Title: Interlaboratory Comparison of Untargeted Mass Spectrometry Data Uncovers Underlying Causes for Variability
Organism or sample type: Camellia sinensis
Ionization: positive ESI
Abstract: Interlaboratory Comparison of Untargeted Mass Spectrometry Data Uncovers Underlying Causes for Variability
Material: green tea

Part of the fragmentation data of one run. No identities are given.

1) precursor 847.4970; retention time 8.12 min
++++ (60-100%) at m/z 184.076.
++ (5-25%) at m/z 845.515.

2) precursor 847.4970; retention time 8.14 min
++++ (60-100%) at m/z 184.075.
+++ (25-60%) at m/z 828.538.
++ (5-25%) at m/z 829.518 845.501.

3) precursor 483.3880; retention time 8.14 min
++++ (60-100%) at m/z 311.259.
+++ (25-60%) at m/z 171.103.
++ (5-25%) at m/z 85.102 97.106 109.102 123.116 125.098 155.011 227.129 237.223 239.234 312.261 313.274 441.302 447.254.
+ (0-5%) at m/z 97.099 229.047 239.245 314.273 442.307 448.252.

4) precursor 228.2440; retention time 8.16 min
++++ (60-100%) at m/z 88.076.
+++ (25-60%) at m/z 101.964 102.091.
++ (5-25%) at m/z 72.044 74.055 83.085 93.068 96.105 97.100 107.088 116.110 125.100 130.009 135.119 144.138 155.013 191.174.

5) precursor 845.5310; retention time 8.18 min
++++ (60-100%) at m/z 184.074.
+++ (25-60%) at m/z 828.544.
++ (5-25%) at m/z 185.074 812.543 813.546 828.514 829.541 830.524.
+ (0-5%) at m/z 585.455 587.466 688.415 718.429 740.448 794.533 810.520 830.554.

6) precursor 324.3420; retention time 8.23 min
++++ (60-100%) at m/z 324.326.
+ (0-5%) at m/z 324.376.

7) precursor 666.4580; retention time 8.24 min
++++ (60-100%) at m/z 184.074.
++ (5-25%) at m/z 185.077.

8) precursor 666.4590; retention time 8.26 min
++++ (60-100%) at m/z 184.074.
++ (5-25%) at m/z 185.076.

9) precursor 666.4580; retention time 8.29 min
++++ (60-100%) at m/z 184.074.
++ (5-25%) at m/z 185.076.

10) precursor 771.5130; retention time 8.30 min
++++ (60-100%) at m/z 184.073.
++ (5-25%) at m/z 195.007 609.455 610.448 611.471 756.549.

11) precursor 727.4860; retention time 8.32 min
++++ (60-100%) at m/z 184.071.

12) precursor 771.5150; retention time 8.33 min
++++ (60-100%) at m/z 184.074.
+++ (25-60%) at m/z 756.552.
++ (5-25%) at m/z 133.086 195.005 511.412 593.456 594.466 609.454 611.477 612.473.

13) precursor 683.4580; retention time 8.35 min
++++ (60-100%) at m/z 184.074.

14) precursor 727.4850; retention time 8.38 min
++++ (60-100%) at m/z 184.074.
+++ (25-60%) at m/z 173.047 184.061 229.142 387.129 670.391 686.441 712.447 712.566.

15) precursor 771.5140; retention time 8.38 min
++++ (60-100%) at m/z 184.074.
+++ (25-60%) at m/z 756.557.
++ (5-25%) at m/z 89.062 133.088 185.078 237.161 275.194 335.263 383.209 411.244 493.382 513.380 577.513 609.450 610.445 611.432 611.468 630.554 691.329 733.313 733.372 735.484 753.455 754.526 755.590 757.548.
+ (0-5%) at m/z 221.139 314.259 341.335 593.442 593.465 734.478.

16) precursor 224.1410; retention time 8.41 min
++++ (60-100%) at m/z 165.056.
+++ (25-60%) at m/z 93.071 121.064.
++ (5-25%) at m/z 79.054 101.950 166.062.
+ (0-5%) at m/z 58.065 91.055 100.115 119.049 122.070 166.050.

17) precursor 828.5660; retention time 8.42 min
++++ (60-100%) at m/z 184.074.
+++ (25-60%) at m/z 810.528.
++ (5-25%) at m/z 185.077 776.518 777.526 792.519 793.519 811.530.
+ (0-5%) at m/z 794.519 812.527.

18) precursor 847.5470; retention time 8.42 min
++++ (60-100%) at m/z 184.074.
++ (5-25%) at m/z 589.479 813.565 830.547.

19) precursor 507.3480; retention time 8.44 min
++++ (60-100%) at m/z 195.003 424.145 426.140.
+++ (25-60%) at m/z 313.273 371.163 415.220 489.254.
++ (5-25%) at m/z 89.058 135.118 176.991 229.141 239.151 261.222 269.035 314.280 322.087 344.182 383.119 384.118 385.116 425.136 425.158 427.143 427.163 428.141 433.222 442.154 444.149 469.338 471.343 477.284 479.317 489.354 491.319 492.308 493.332.

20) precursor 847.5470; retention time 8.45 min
++++ (60-100%) at m/z 184.074.
++ (5-25%) at m/z 185.080 509.392 667.448 760.457 791.456 812.523 828.530 829.547 830.542.

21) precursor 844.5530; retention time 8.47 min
++++ (60-100%) at m/z 184.074.
++ (5-25%) at m/z 185.075 792.516 810.531 826.523.
+ (0-5%) at m/z 793.523 827.528.

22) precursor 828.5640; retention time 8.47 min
++++ (60-100%) at m/z 184.074.
+++ (25-60%) at m/z 810.528.
++ (5-25%) at m/z 185.077 776.523 777.531 792.516 793.516 811.530 812.538.
+ (0-5%) at m/z 683.420 794.533 814.558.

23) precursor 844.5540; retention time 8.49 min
++++ (60-100%) at m/z 184.074.
++ (5-25%) at m/z 185.077 792.517 793.523 810.533 826.518.
+ (0-5%) at m/z 827.523 828.538.

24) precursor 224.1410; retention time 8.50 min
++++ (60-100%) at m/z 165.055.
+++ (25-60%) at m/z 93.070 121.066.
++ (5-25%) at m/z 79.054 91.054 101.949 166.057.
+ (0-5%) at m/z 60.080 119.047.

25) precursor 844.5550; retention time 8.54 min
++++ (60-100%) at m/z 184.074.
++ (5-25%) at m/z 185.077 810.507 810.546 826.522.
+ (0-5%) at m/z 698.418 716.417 792.503 812.523 827.538.

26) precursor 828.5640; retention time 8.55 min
++++ (60-100%) at m/z 184.074.
+++ (25-60%) at m/z 810.527.
++ (5-25%) at m/z 185.074 371.171 776.508 792.520 793.525 811.559 812.526.
+ (0-5%) at m/z 411.246 674.430 682.397 778.531 794.559 811.508 814.568.

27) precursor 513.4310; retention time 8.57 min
++++ (60-100%) at m/z 481.332 495.339.
+++ (25-60%) at m/z 329.215 351.131 437.308 496.342.
++ (5-25%) at m/z 133.090 241.177 253.116 329.200 330.214 343.220 351.106 397.282 413.275 426.315 430.148 455.319 456.323 473.289 473.476 482.348 496.418 497.353.

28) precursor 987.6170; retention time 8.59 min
++++ (60-100%) at m/z 985.568.
+++ (25-60%) at m/z 515.505.

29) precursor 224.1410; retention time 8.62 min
++++ (60-100%) at m/z 165.055.
+++ (25-60%) at m/z 93.069 121.065.
++ (5-25%) at m/z 79.053 100.112 122.069 166.061.
+ (0-5%) at m/z 58.065 91.054 119.051.

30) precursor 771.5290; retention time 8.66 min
++++ (60-100%) at m/z 609.451.
+++ (25-60%) at m/z 610.456.
++ (5-25%) at m/z 184.074 591.440 611.460.
+ (0-5%) at m/z 753.492.

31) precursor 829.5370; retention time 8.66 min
++++ (60-100%) at m/z 184.073.
+++ (25-60%) at m/z 812.536.
++ (5-25%) at m/z 535.289 573.494 794.535 811.518 813.545.

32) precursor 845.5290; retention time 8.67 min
++++ (60-100%) at m/z 718.424 827.490 828.495.
+++ (25-60%) at m/z 184.074 594.302 678.393 719.392 719.435 720.420 759.432 799.457.
++ (5-25%) at m/z 499.338 535.287 551.282 569.308 595.299 607.322 649.361 677.386 679.400 689.392 695.401 696.401 707.397 717.417 721.411 735.431 736.429 747.431 758.456 758.485 760.442 761.434 775.458 800.459 829.501.

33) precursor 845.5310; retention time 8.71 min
++++ (60-100%) at m/z 719.403 759.431 799.460 827.491.
+++ (25-60%) at m/z 184.073 718.422 720.401 758.455 760.428 800.463 828.496.
++ (5-25%) at m/z 535.291 594.302 607.313 649.352 677.382 678.396 679.396 689.383 717.421 721.402 735.425 736.420 747.424 757.446 761.435 775.460 776.457 801.471 829.505.
+ (0-5%) at m/z 185.075 609.308 707.385 721.433 787.474 812.546.

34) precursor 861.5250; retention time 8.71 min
++++ (60-100%) at m/z 735.392 775.423 815.451.
+++ (25-60%) at m/z 625.318 665.353 705.381 776.425 816.455 843.486.
++ (5-25%) at m/z 551.281 569.283 585.289 609.321 623.341 626.319 637.317 648.352 662.397 663.385 664.379 666.353 677.387 706.382 717.378 718.386 733.410 734.415 736.394 737.399 745.409 757.406 774.443 777.433 797.442 817.464 844.489.

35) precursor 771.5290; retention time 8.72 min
++++ (60-100%) at m/z 609.451.
+++ (25-60%) at m/z 610.454.
++ (5-25%) at m/z 184.073 591.439 611.460.
+ (0-5%) at m/z 517.404 608.443 753.490.

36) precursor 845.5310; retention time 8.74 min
++++ (60-100%) at m/z 184.074 799.459.
+++ (25-60%) at m/z 719.400 759.431 800.463 827.490.
++ (5-25%) at m/z 425.212 649.356 717.420 718.425 720.396 720.426 735.427 736.421 757.453 758.463 760.434 761.440 775.458 801.468 810.520 812.543 813.548 828.487 828.530 829.482 829.513.
+ (0-5%) at m/z 535.289 721.411 722.415 747.423 776.469 787.461 794.537 811.523 829.553.

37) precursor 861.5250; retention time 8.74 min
++++ (60-100%) at m/z 735.391 775.421 815.454.
+++ (25-60%) at m/z 665.349 705.377 736.394 776.429 816.456.
++ (5-25%) at m/z 184.074 551.284 625.319 647.340 649.310 666.349 687.372 688.380 689.343 690.359 706.389 717.385 718.393 727.405 733.411 734.405 737.396 745.415 757.415 774.451 777.432 797.445 798.442 817.460 843.481 844.481.
+ (0-5%) at m/z 675.374 773.438.

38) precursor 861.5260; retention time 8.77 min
++++ (60-100%) at m/z 775.422 815.453.
+++ (25-60%) at m/z 735.390 736.393 776.427 816.456.
++ (5-25%) at m/z 649.317 665.347 689.349 717.386 729.381 737.391 745.418 746.409 757.407 777.426 797.441 798.445 817.460 843.490 844.491.
+ (0-5%) at m/z 551.286 609.287 650.320 705.387 706.374 718.385 719.392 730.388 745.382 758.428 773.436 777.456 785.446 818.464 825.473.

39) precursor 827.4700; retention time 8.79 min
++++ (60-100%) at m/z 425.215.
++ (5-25%) at m/z 184.074 426.218 812.542.
+ (0-5%) at m/z 427.222 778.536 794.532.

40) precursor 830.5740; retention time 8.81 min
++++ (60-100%) at m/z 184.074.
+++ (25-60%) at m/z 812.541.
++ (5-25%) at m/z 185.076 573.486 778.534 779.537 794.529 795.533 813.546 814.546.
+ (0-5%) at m/z 574.486 780.554.
